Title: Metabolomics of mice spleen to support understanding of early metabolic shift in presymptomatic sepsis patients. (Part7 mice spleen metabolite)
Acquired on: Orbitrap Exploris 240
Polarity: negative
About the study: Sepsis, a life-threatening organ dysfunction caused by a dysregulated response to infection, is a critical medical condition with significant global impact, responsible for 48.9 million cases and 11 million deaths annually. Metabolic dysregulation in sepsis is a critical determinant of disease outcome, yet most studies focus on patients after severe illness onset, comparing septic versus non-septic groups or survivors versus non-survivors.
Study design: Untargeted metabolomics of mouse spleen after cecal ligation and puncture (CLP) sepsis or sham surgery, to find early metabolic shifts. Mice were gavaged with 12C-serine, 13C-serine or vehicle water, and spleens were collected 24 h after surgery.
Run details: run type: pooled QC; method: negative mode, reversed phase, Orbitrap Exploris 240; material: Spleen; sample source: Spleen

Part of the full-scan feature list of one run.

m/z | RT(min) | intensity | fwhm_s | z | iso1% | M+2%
175.910 | 8.44 | 8.8e4 | 57 | - | - | -
160.893 | 8.44 | 7.8e4 | 46 | - | - | -
205.014 | 8.44 | 7.4e4 | 49 | - | - | -
214.867 | 8.45 | 1.1e5 | 40 | - | - | -
548.798 | 8.45 | 5.6e4 | 45 | - | - | -
239.903 | 8.46 | 7.4e4 | 63 | - | - | -
172.894 | 8.46 | 6.8e4 | 40 | - | - | -
183.848 | 8.47 | 2.4e5 | 59 | - | - | -
299.234 | 8.47 | 8.7e4 | 3 | - | - | -
554.719 | 8.47 | 6.4e4 | 26 | - | - | -
219.845 | 8.47 | 5.7e4 | 49 | - | - | -
239.067 | 8.48 | 4.1e5 | 3 | 1 | 8 | -
524.849 | 8.48 | 1.1e5 | 67 | - | - | -
194.924 | 8.48 | 5.8e4 | 66 | - | - | -
125.899 | 8.49 | 6.4e4 | 56 | - | - | -
586.818 | 8.49 | 6.4e4 | 41 | - | - | -
243.890 | 8.50 | 1.6e5 | 59 | - | - | -
387.286 | 8.50 | 7.5e4 | 3 | - | - | -
219.950 | 8.50 | 7.1e4 | 31 | - | - | -
203.886 | 8.51 | 2.1e5 | 52 | - | - | -
102.934 | 8.51 | 7.0e4 | 15 | - | - | -
161.894 | 8.51 | 6.9e4 | 58 | - | - | -
281.902 | 8.51 | 5.7e4 | 41 | - | - | -
325.833 | 8.51 | 5.6e4 | 61 | - | - | -
203.906 | 8.52 | 3.4e5 | 62 | - | - | -
333.136 | 8.52 | 2.1e5 | 3 | - | - | -
242.944 | 8.52 | 1.9e5 | 78 | - | - | -
350.125 | 8.52 | 1.6e5 | 3 | - | - | -
401.123 | 8.52 | 1.4e5 | 3 | - | - | -
219.863 | 8.52 | 1.3e5 | 53 | - | - | -
615.041 | 8.52 | 6.3e4 | 3 | - | - | -
479.066 | 8.52 | 5.5e4 | 3 | - | - | -
213.915 | 8.53 | 3.3e5 | 58 | - | - | -
176.909 | 8.53 | 1.8e5 | 58 | - | - | -
247.902 | 8.53 | 8.1e4 | 39 | - | - | -
129.867 | 8.54 | 1.3e5 | 49 | - | - | -
229.874 | 8.54 | 9.0e4 | 47 | - | - | -
187.861 | 8.56 | 1.2e5 | 62 | - | - | -
316.801 | 8.57 | 7.7e4 | 61 | - | - | -
131.951 | 8.57 | 6.7e4 | 55 | - | - | -
382.131 | 8.57 | 5.7e4 | 9 | - | - | -
365.140 | 8.58 | 1.7e5 | 7 | - | - | -
114.918 | 8.58 | 7.9e4 | 51 | - | - | -
433.128 | 8.58 | 6.8e4 | 7 | - | - | -
178.911 | 8.59 | 1.1e5 | 55 | - | - | -
223.900 | 8.59 | 8.9e4 | 21 | - | - | -
180.906 | 8.59 | 7.8e4 | 40 | - | - | -
238.875 | 8.60 | 3.0e5 | 49 | - | - | -
142.914 | 8.60 | 2.3e5 | 18 | - | - | -
150.877 | 8.60 | 1.3e5 | 49 | - | - | -
186.904 | 8.60 | 1.2e5 | 19 | - | - | -
230.843 | 8.60 | 1.1e5 | 38 | - | - | -
163.847 | 8.60 | 1.0e5 | 41 | - | - | -
209.834 | 8.60 | 9.4e4 | 39 | - | - | -
233.861 | 8.60 | 8.6e4 | 41 | - | - | -
235.858 | 8.60 | 6.3e4 | 42 | - | - | -
193.857 | 8.60 | 5.8e4 | 38 | - | - | -
191.861 | 8.60 | 5.8e4 | 41 | - | - | -
183.856 | 8.60 | 5.7e4 | 7 | - | - | -
349.836 | 8.61 | 2.2e5 | 45 | - | - | -
216.883 | 8.61 | 1.2e5 | 46 | - | - | -
473.836 | 8.61 | 9.4e4 | 76 | - | - | -
193.877 | 8.62 | 3.0e5 | 62 | - | - | -
189.858 | 8.62 | 7.3e4 | 53 | - | - | -
210.867 | 8.62 | 7.0e4 | 34 | - | - | -
233.155 | 8.62 | 6.7e4 | 3 | - | - | -
339.807 | 8.62 | 6.3e4 | 45 | - | - | -
521.774 | 8.65 | 1.0e5 | 67 | - | - | -
310.931 | 8.65 | 1.0e5 | 66 | - | - | -
180.973 | 8.67 | 4.1e5 | 80 | - | - | -
91.912 | 8.67 | 1.1e5 | 51 | - | - | -
102.934 | 8.67 | 7.8e4 | 10 | - | - | -
592.837 | 8.69 | 8.1e4 | 52 | - | - | -
448.132 | 8.69 | 7.2e4 | 3 | - | - | -
458.161 | 8.69 | 7.0e4 | 3 | - | - | -
313.239 | 8.70 | 2.1e5 | 3 | - | - | -
420.841 | 8.70 | 1.0e5 | 58 | - | - | -
216.864 | 8.70 | 8.4e4 | 21 | - | - | -
622.761 | 8.70 | 6.6e4 | 7 | - | - | -
404.846 | 8.71 | 1.6e5 | 81 | - | - | -
226.892 | 8.71 | 1.6e5 | 40 | - | - | -
474.835 | 8.71 | 1.4e5 | 78 | - | - | -
446.906 | 8.71 | 7.0e4 | 59 | - | - | -
184.890 | 8.71 | 5.9e4 | 60 | - | - | -
378.918 | 8.72 | 1.4e5 | 65 | - | - | -
536.805 | 8.72 | 6.1e4 | 24 | - | - | -
307.856 | 8.74 | 2.7e5 | 61 | - | - | -
174.908 | 8.74 | 1.5e5 | 51 | - | - | -
224.896 | 8.75 | 4.4e5 | 50 | - | - | -
148.879 | 8.75 | 3.6e5 | 42 | - | - | -
223.901 | 8.75 | 8.5e4 | 22 | - | - | -
238.937 | 8.75 | 7.8e4 | 43 | - | - | -
362.941 | 8.75 | 6.5e4 | 75 | - | - | -
754.740 | 8.75 | 6.5e4 | 76 | - | - | -
393.894 | 8.75 | 5.8e4 | 13 | - | - | -
248.904 | 8.76 | 2.5e5 | 52 | - | - | -
303.913 | 8.76 | 1.1e5 | 51 | - | - | -
190.933 | 8.76 | 6.2e4 | 12 | - | - | -
92.920 | 8.79 | 1.0e5 | 98 | - | - | -
101.981 | 8.79 | 7.6e4 | 17 | - | - | -
609.251 | 8.80 | 2.4e5 | 5 | - | - | -
548.195 | 8.80 | 2.3e5 | 6 | 1 | 45 | -
403.953 | 8.80 | 2.0e5 | 7 | - | - | -
761.199 | 8.80 | 1.4e5 | 5 | - | - | -
677.239 | 8.80 | 1.3e5 | 5 | 1 | 34 | -
157.931 | 8.80 | 9.4e4 | 10 | - | - | -
221.155 | 8.80 | 6.4e4 | 3 | - | - | -
629.220 | 8.80 | 6.2e4 | 4 | - | - | -
152.978 | 8.80 | 6.0e4 | 9 | - | - | -
537.251 | 8.80 | 5.7e4 | 5 | - | - | -
186.934 | 8.80 | 5.7e4 | 8 | - | - | -
912.507 | 8.81 | 3.2e5 | 3 | 1 | 72 | 61
541.264 | 8.81 | 3.0e5 | 4 | 1 | 33 | 45
923.543 | 8.81 | 2.7e5 | 3 | 1 | 66 | 36
421.227 | 8.81 | 2.6e5 | 5 | 1 | 23 | -
615.268 | 8.81 | 2.5e5 | 5 | 1 | 36 | -
913.588 | 8.81 | 2.3e5 | 3 | 1 | 53 | -
501.202 | 8.81 | 2.2e5 | 4 | - | - | -
725.149 | 8.81 | 1.8e5 | 5 | 1 | 43 | 38
559.176 | 8.81 | 1.8e5 | 5 | - | - | -
496.284 | 8.81 | 1.8e5 | 3 | 1 | 40 | -
560.183 | 8.81 | 1.7e5 | 4 | - | - | -
539.173 | 8.81 | 1.7e5 | 3 | - | - | -
554.196 | 8.81 | 1.5e5 | 3 | - | - | -
620.223 | 8.81 | 1.4e5 | 4 | 1 | 56 | -
110.976 | 8.81 | 1.4e5 | 4 | - | - | -
265.148 | 8.81 | 1.3e5 | 5 | - | - | -
203.087 | 8.81 | 1.2e5 | 3 | - | - | -
469.264 | 8.81 | 1.1e5 | 4 | - | - | -
692.204 | 8.81 | 9.2e4 | 5 | - | - | -
647.132 | 8.81 | 8.4e4 | 4 | - | - | -
569.306 | 8.81 | 8.1e4 | 3 | - | - | -
229.937 | 8.81 | 8.1e4 | 11 | - | - | -
217.953 | 8.81 | 7.9e4 | 8 | - | - | -
615.195 | 8.81 | 7.9e4 | 4 | - | - | -
248.922 | 8.81 | 7.9e4 | 5 | - | - | -
562.180 | 8.81 | 7.5e4 | 3 | - | - | -
945.522 | 8.81 | 7.2e4 | 3 | - | - | -
683.182 | 8.81 | 7.1e4 | 3 | - | - | -
203.074 | 8.81 | 5.9e4 | 3 | - | - | -
623.228 | 8.81 | 5.4e4 | 3 | - | - | -
552.234 | 8.82 | 4.4e5 | 3 | 1 | 45 | 29
102.949 | 8.82 | 4.0e5 | 158 | - | - | -
657.161 | 8.82 | 3.9e5 | 5 | 1 | 39 | 25
540.234 | 8.82 | 3.7e5 | 3 | 1 | 33 | -
536.171 | 8.82 | 3.5e5 | 5 | - | - | -
693.211 | 8.82 | 2.8e5 | 5 | 1 | 47 | 30
410.299 | 8.82 | 2.6e5 | 3 | - | - | -
456.304 | 8.82 | 2.1e5 | 3 | - | - | -
537.176 | 8.82 | 2.0e5 | 4 | - | - | -
557.197 | 8.82 | 1.8e5 | 4 | - | - | -
555.195 | 8.82 | 1.6e5 | 5 | - | - | -
624.216 | 8.82 | 1.5e5 | 5 | - | - | -
647.206 | 8.82 | 1.4e5 | 5 | - | - | -
188.941 | 8.82 | 1.4e5 | 9 | - | - | -
551.197 | 8.82 | 1.2e5 | 4 | - | - | -
687.194 | 8.82 | 8.9e4 | 3 | - | - | -
598.239 | 8.82 | 8.9e4 | 4 | - | - | -
102.933 | 8.82 | 8.6e4 | 6 | - | - | -
755.181 | 8.82 | 7.6e4 | 4 | - | - | -
495.267 | 8.82 | 7.5e4 | 4 | - | - | -
561.232 | 8.82 | 7.4e4 | 4 | - | - | -
683.255 | 8.82 | 7.0e4 | 5 | - | - | -
349.904 | 8.82 | 6.6e4 | 13 | - | - | -
494.229 | 8.82 | 6.4e4 | 3 | - | - | -
655.166 | 8.82 | 6.3e4 | 3 | - | - | -
611.155 | 8.82 | 6.3e4 | 3 | - | - | -
396.146 | 8.82 | 6.1e4 | 5 | - | - | -
559.200 | 8.82 | 6.0e4 | 3 | - | - | -
579.218 | 8.83 | 3.0e5 | 5 | 1 | 34 | -
538.166 | 8.83 | 2.6e5 | 5 | - | - | -
527.275 | 8.83 | 1.7e5 | 5 | 1 | 42 | -
565.239 | 8.83 | 1.4e5 | 4 | - | - | -
703.167 | 8.83 | 1.3e5 | 4 | 1 | 39 | -
793.136 | 8.83 | 1.3e5 | 5 | - | - | -
376.891 | 8.83 | 1.1e5 | 10 | 1 | 32 | -
715.198 | 8.83 | 9.7e4 | 5 | - | - | -
574.224 | 8.83 | 7.3e4 | 3 | - | - | -
442.167 | 8.83 | 6.7e4 | 7 | - | - | -
353.200 | 8.83 | 5.9e4 | 5 | - | - | -
293.178 | 8.83 | 5.7e4 | 7 | - | - | -
745.226 | 8.83 | 5.5e4 | 4 | - | - | -
569.206 | 8.84 | 1.2e5 | 6 | 1 | 59 | -
255.929 | 8.84 | 1.2e5 | 7 | - | - | -
390.907 | 8.84 | 1.0e5 | 9 | - | - | -
395.903 | 8.84 | 9.9e4 | 9 | - | - | -
393.250 | 8.84 | 9.9e4 | 3 | - | - | -
455.188 | 8.84 | 8.7e4 | 5 | - | - | -
561.173 | 8.84 | 5.4e4 | 5 | - | - | -
127.870 | 8.85 | 2.5e5 | 2 | - | - | -
436.132 | 8.85 | 1.4e5 | 3 | - | - | -
384.161 | 8.85 | 1.4e5 | 4 | - | - | -
446.162 | 8.85 | 1.3e5 | 3 | 1 | 24 | -
300.920 | 8.85 | 1.0e5 | 9 | - | - | -
445.149 | 8.85 | 8.3e4 | 3 | - | - | -
412.192 | 8.85 | 6.1e4 | 9 | - | - | -
171.947 | 8.85 | 5.6e4 | 15 | - | - | -
394.152 | 8.86 | 9.0e4 | 3 | - | - | -
377.162 | 8.86 | 8.5e4 | 4 | - | - | -
102.934 | 8.88 | 6.5e4 | 5 | - | - | -
